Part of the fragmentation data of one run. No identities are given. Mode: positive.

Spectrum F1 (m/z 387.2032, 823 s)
mz = [107.9674,135.0033,202.0636,211.0981,216.9237,241.0707,261.0947,304.9742,341.2044,343.2056,348.9866,385.2103,385.2588,387.2033]
height = [100,89,72,75,112,75,77,66,158,63,112,100,828,1000]

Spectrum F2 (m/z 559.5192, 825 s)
mz = [87.0457,184.8844,247.9962,256.7476,336.9965,388.1908,457.2776,487.3385,514.5170,515.3198,556.8787,556.9547,557.3765,559.5171]
height = [21,21,20,13,14,15,18,18,13,17,16,18,16,1000]

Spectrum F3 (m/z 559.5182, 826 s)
mz = [87.0441,115.9645,116.0777,180.8764,231.1239,378.4349,432.7830,514.2003,515.3229,519.2804,556.3860,557.3806,557.4946,559.5179]
height = [22,19,19,22,25,20,28,22,46,25,36,23,19,1000]

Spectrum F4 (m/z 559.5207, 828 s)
mz = [87.0460,256.9182,319.2138,356.0785,356.2518,372.9355,515.3122,523.2651,556.1795,556.3687,556.4116,557.3813,557.4945,559.5214]
height = [38,16,16,14,22,17,19,16,27,61,37,31,20,1000]

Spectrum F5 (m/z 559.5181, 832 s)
mz = [87.0439,158.9638,190.9110,195.1003,285.1588,322.2226,388.3300,415.2419,478.6992,516.3256,553.7844,556.3831,557.8816,559.5179]
height = [46,18,20,20,23,23,18,20,20,35,23,34,20,1000]

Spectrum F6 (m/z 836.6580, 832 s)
mz = [146.9821,167.9792,184.0780,264.2719,484.3272,512.3112,649.5133,667.5253,832.5736,832.6599,833.5825,833.6785,834.0717,836.6588]
height = [10,8,15,9,28,11,8,21,19,8,25,15,7,1000]

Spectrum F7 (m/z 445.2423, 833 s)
mz = [90.9729,179.0107,184.0674,275.1654,275.8845,341.2072,353.2482,359.4074,374.9669,389.7659,443.1169,443.2654,443.3299,445.2407]
height = [74,64,62,69,64,62,64,69,72,72,64,86,235,1000]

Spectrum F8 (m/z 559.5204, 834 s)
mz = [87.0446,158.9631,158.9844,218.1150,242.2817,450.2701,513.3260,515.3227,516.3115,536.3776,556.3713,556.5508,557.3885,559.5184]
height = [55,37,26,30,33,27,26,39,29,36,34,27,46,1000]

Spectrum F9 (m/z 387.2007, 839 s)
mz = [82.9470,87.0402,184.8880,191.0068,269.0830,283.1607,299.1546,341.1967,361.9812,369.2279,385.1534,385.2537,385.2899,387.1995]
height = [43,28,53,35,42,35,45,81,28,30,40,396,116,1000]

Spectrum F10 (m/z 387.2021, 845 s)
mz = [107.9687,162.0480,182.9534,216.9206,238.1085,268.8746,321.8669,331.1628,338.1501,339.2492,341.1983,385.2581,385.3013,387.1968]
height = [38,48,40,63,35,40,32,38,37,35,59,518,123,1000]

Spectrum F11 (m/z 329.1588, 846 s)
mz = [90.9774,118.9687,135.0042,158.9657,162.9731,230.8866,243.1297,244.8476,262.8967,263.8896,280.9084,286.3053,327.2479,329.1613]
height = [163,79,153,163,76,63,74,58,66,74,82,118,66,1000]

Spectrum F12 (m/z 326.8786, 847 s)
mz = [83.0856,90.9766,135.0042,158.9664,189.1679,216.9214,221.8728,238.8757,240.8716,243.8858,260.9542,261.8974,281.9086,286.9047]
height = [216,1000,142,920,185,216,142,265,142,340,309,500,309,222]

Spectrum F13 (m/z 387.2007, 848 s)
mz = [80.9487,90.9844,190.9857,218.9173,304.9874,322.3982,340.3649,341.2001,341.9205,370.2766,385.2209,385.2549,385.2997,387.1989]
height = [33,36,34,35,29,36,29,56,32,28,80,332,106,1000]

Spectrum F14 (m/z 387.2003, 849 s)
mz = [98.0938,135.0049,174.0548,184.8650,184.8922,218.9231,270.9903,319.2162,329.0565,341.1843,359.2117,385.0955,385.2575,387.2003]
height = [52,94,52,50,70,57,45,45,60,57,58,72,445,1000]

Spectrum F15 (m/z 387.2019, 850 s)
mz = [159.1178,168.0740,172.9830,225.0851,234.8334,320.9730,323.0576,341.1880,347.2410,359.2097,385.1117,385.2549,385.3086,387.1986]
height = [52,52,57,59,54,61,102,91,75,61,52,459,131,1000]

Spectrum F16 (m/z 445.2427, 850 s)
mz = [107.9680,217.9305,242.0105,267.2639,276.8811,280.9755,307.9772,354.1798,361.1750,399.2311,432.3114,443.2998,443.3387,445.2456]
height = [34,34,68,37,32,35,37,46,38,55,37,183,121,1000]

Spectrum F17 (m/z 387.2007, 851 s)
mz = [80.9479,106.9486,128.9876,147.1174,200.9599,218.9172,223.9619,247.2503,329.1561,341.1950,385.2006,385.2549,385.2917,387.2012]
height = [138,60,53,48,59,76,52,53,69,172,60,624,300,1000]

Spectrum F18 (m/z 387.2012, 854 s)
mz = [132.9880,135.0054,144.0970,183.0603,208.8879,318.1856,319.2264,326.1779,341.2027,344.6874,350.3809,385.1995,385.2622,387.2059]
height = [74,130,74,91,74,110,69,63,102,83,77,113,446,1000]

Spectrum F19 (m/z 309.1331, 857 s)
mz = [80.9481,83.0889,174.0220,240.9671,262.8844,273.0331,307.2206,309.1349]
height = [59,50,53,59,59,71,62,1000]

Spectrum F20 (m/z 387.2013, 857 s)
mz = [80.9380,90.9756,153.0194,160.0369,239.2409,262.9281,310.1366,341.2027,345.1770,348.9939,385.1631,385.2565,385.2933,387.1992]
height = [46,65,46,48,50,80,53,50,58,48,46,273,272,1000]

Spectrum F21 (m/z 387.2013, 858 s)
mz = [90.9795,119.0911,152.9626,203.0236,218.9247,220.0257,273.1404,297.9776,316.2265,341.1970,384.9783,385.2593,385.2961,387.2021]
height = [42,49,51,51,38,40,45,49,59,112,38,454,89,1000]

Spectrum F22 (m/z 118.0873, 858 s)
mz = [116.9700,117.0703,117.9652,117.9801,118.0880]
height = [234,55,193,237,1000]

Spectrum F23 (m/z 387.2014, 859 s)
mz = [80.9492,90.9732,130.1541,158.9613,283.1472,325.1976,341.1881,342.1999,351.2092,358.9971,385.2030,385.2582,385.2890,387.2010]
height = [60,50,48,54,46,48,68,83,50,66,60,680,212,1000]

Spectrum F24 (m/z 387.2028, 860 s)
mz = [213.0479,216.9231,241.1018,263.1220,269.0603,283.1598,317.2015,331.1569,338.2652,341.1986,384.4080,385.2563,385.2922,387.1998]
height = [42,50,42,42,53,72,41,54,47,75,45,596,157,1000]

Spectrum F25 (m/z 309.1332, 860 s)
mz = [82.9490,106.9506,151.1495,171.0380,192.9660,237.1147,240.9784,247.1736,251.1458,260.9935,269.3083,274.0894,307.1562,309.1305]
height = [129,134,92,111,97,97,184,106,143,111,161,106,290,1000]

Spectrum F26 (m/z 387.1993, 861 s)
mz = [89.0611,133.0849,133.9763,135.0072,175.9525,220.9576,283.1636,299.1616,341.1895,368.2724,385.2081,385.2550,385.2892,387.1992]
height = [54,41,52,71,57,41,65,62,62,38,66,303,227,1000]

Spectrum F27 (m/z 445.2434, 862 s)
mz = [132.9915,151.0016,242.9421,280.9571,281.2526,284.8067,315.0775,341.1948,357.1884,360.9589,375.8257,376.9544,443.3317,445.2415]
height = [48,41,48,50,50,52,62,46,73,57,45,41,103,1000]

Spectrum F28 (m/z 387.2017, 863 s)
mz = [80.9483,154.0624,162.9993,168.0784,169.9616,204.8724,211.8231,216.9236,341.1954,346.0123,349.1967,385.2601,385.2965,387.2031]
height = [39,37,32,35,39,29,27,91,109,40,34,275,114,1000]

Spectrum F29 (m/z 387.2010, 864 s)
mz = [77.0794,192.0952,205.1575,218.9227,238.0810,299.0961,307.0215,318.9943,341.2033,367.0121,385.2046,385.2561,385.2911,387.1998]
height = [75,77,55,90,67,55,53,79,130,63,126,731,149,1000]

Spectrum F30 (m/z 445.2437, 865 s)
mz = [176.0630,190.9751,241.9954,242.2730,250.0405,308.9904,341.1880,399.1974,400.2429,400.9559,402.0187,443.2958,443.3420,445.2422]
height = [31,41,41,48,46,38,56,45,101,37,32,52,105,1000]

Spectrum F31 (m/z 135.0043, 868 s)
mz = [117.9489,135.0039]
height = [29,1000]

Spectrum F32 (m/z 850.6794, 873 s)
mz = [146.9842,484.3238,599.5014,670.6181,671.5074,723.5046,782.5654,783.5732,795.4965,805.5387,806.5346,808.0063,847.5681,850.6762]
height = [44,34,17,13,14,11,39,47,11,9,12,18,11,1000]

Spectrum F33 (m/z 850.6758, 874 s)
mz = [146.9864,484.3281,599.5004,671.5015,688.6254,723.4980,724.4982,725.5089,782.5787,783.5744,785.5810,807.9907,848.2467,850.6768]
height = [26,23,10,15,7,16,7,9,58,30,7,16,6,1000]

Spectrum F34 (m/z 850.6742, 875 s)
mz = [86.0970,146.9831,484.3272,577.5179,599.5051,671.5007,723.4927,724.4938,766.5671,782.5693,783.5742,795.4946,808.0077,850.6743]
height = [17,26,40,12,14,16,20,13,11,66,25,18,13,1000]

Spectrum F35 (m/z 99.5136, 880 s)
mz = [88.0050,89.5031,97.0109,99.5127]
height = [304,140,1000,776]

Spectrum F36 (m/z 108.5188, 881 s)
mz = [86.0089,87.0052,88.0066,94.0141,95.0125,96.0106,97.0099,97.9503,98.0148,99.9235,100.0170,101.0114,106.0164]
height = [66,80,60,151,197,603,337,71,1000,109,106,80,140]

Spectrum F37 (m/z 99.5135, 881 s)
mz = [87.0053,88.0051,89.0042,90.9493,96.0101,97.0107,98.0073]
height = [71,333,49,74,71,1000,214]

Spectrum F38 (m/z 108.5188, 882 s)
mz = [78.0001,86.0061,86.0646,87.0050,90.9488,95.0129,95.9095,96.0108,97.0103,98.0154,104.0381,105.0160]
height = [79,69,43,1000,76,145,41,746,177,407,44,161]

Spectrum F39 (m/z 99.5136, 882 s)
mz = [74.9375,87.0048,88.0044,89.0017,90.1198,90.9492,96.0110,97.0103,98.0086]
height = [89,391,419,139,47,104,453,1000,333]

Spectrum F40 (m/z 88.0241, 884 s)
mz = [77.9966,79.0024,86.0069]
height = [209,228,1000]

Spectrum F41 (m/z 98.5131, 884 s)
mz = [78.0021,87.0045,88.0047,95.0158,96.0104,97.0111]
height = [72,974,70,69,1000,226]

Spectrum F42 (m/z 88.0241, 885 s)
mz = [78.0004,86.0054]
height = [522,1000]

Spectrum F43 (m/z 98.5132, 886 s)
mz = [77.9989,86.0085,87.0058,88.0065,90.9493,95.0096,96.0102,97.0124]
height = [53,50,833,105,56,80,1000,115]

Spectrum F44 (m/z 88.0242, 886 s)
mz = [77.9968,81.9376,82.9986,86.0080]
height = [312,103,154,1000]

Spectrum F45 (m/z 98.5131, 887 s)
mz = [77.9977,86.0078,87.0048,90.9490,95.0136,96.0103,97.0122]
height = [41,53,719,53,48,1000,48]

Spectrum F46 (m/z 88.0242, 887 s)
mz = [77.9990,82.9992,86.0082]
height = [681,96,1000]

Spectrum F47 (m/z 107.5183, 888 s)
mz = [82.0174,86.0086,87.0049,88.9530,93.0219,94.9936,95.0138,96.0108,97.0319,97.1184,98.0168,98.9839,99.0160,105.0141]
height = [150,1000,891,100,118,159,841,309,177,136,123,114,155,273]

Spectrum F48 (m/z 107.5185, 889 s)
mz = [76.0429,81.9997,86.0063,86.0267,87.0051,88.9528,92.9988,93.0224,95.0133,96.0104,97.9511,102.9518,104.0198,104.9656]
height = [53,142,805,155,434,119,133,252,1000,84,84,97,124,106]

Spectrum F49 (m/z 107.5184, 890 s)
mz = [84.0159,86.0064,87.0042,93.0225,95.0120,96.0061,104.0198,105.0147,106.0152]
height = [92,1000,130,218,370,232,99,106,120]

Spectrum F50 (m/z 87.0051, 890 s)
mz = [84.0166,87.0065]
height = [231,1000]

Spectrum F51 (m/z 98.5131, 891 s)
mz = [86.0069,87.0051,90.9491,96.0103]
height = [95,1000,114,1000]

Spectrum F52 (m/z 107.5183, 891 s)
mz = [86.0068,87.0051,88.9516,93.0225,94.9807,95.0128,96.0115,97.9497,98.9913,99.0201,99.1207,104.0053,105.0150]
height = [1000,496,86,324,119,803,283,98,94,184,49,135,160]

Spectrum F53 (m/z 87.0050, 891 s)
mz = [75.0098,77.0037,84.0137,87.0020]
height = [402,188,316,1000]

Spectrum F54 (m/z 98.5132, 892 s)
mz = [78.0001,87.0052,90.9469,95.0120,96.0108,97.0118]
height = [67,935,65,121,1000,78]

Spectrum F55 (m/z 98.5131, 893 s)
mz = [77.9985,86.0067,87.0050,90.9473,95.0123,96.0104,97.0110]
height = [43,55,1000,59,66,956,89]

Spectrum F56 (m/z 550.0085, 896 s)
mz = [115.9617,133.9727,151.9793,247.9317,321.9306,339.9430,393.2999,420.4361,525.9965,526.4981,526.9911,527.4973,537.9921,538.5008]
height = [144,249,81,67,94,69,60,53,94,149,1000,349,53,184]

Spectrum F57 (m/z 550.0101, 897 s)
mz = [115.9612,133.9708,151.9832,411.9427,451.4947,482.8711,523.8225,525.9908,526.5034,526.9969,527.5016,537.0099,538.4980,539.0110]
height = [176,215,69,41,40,42,46,85,89,1000,176,47,180,84]

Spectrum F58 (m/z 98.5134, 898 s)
mz = [77.9996,81.9403,86.0081,87.0053,88.0052,90.9490,95.0143,96.0113,97.0092]
height = [89,47,77,1000,57,172,117,809,44]

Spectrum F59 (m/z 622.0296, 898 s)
mz = [243.9481,245.9427,246.9219,247.9341,248.9082,265.9417,269.9375,331.9556,349.9687,393.9789,455.9863,475.9957,477.9897,622.0312]
height = [46,102,62,76,43,47,42,44,44,76,67,42,63,1000]

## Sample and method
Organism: Mus musculus
Acquired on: maXis
Material: brain
Treatment: poly I:C, Streptococcus
Dataset: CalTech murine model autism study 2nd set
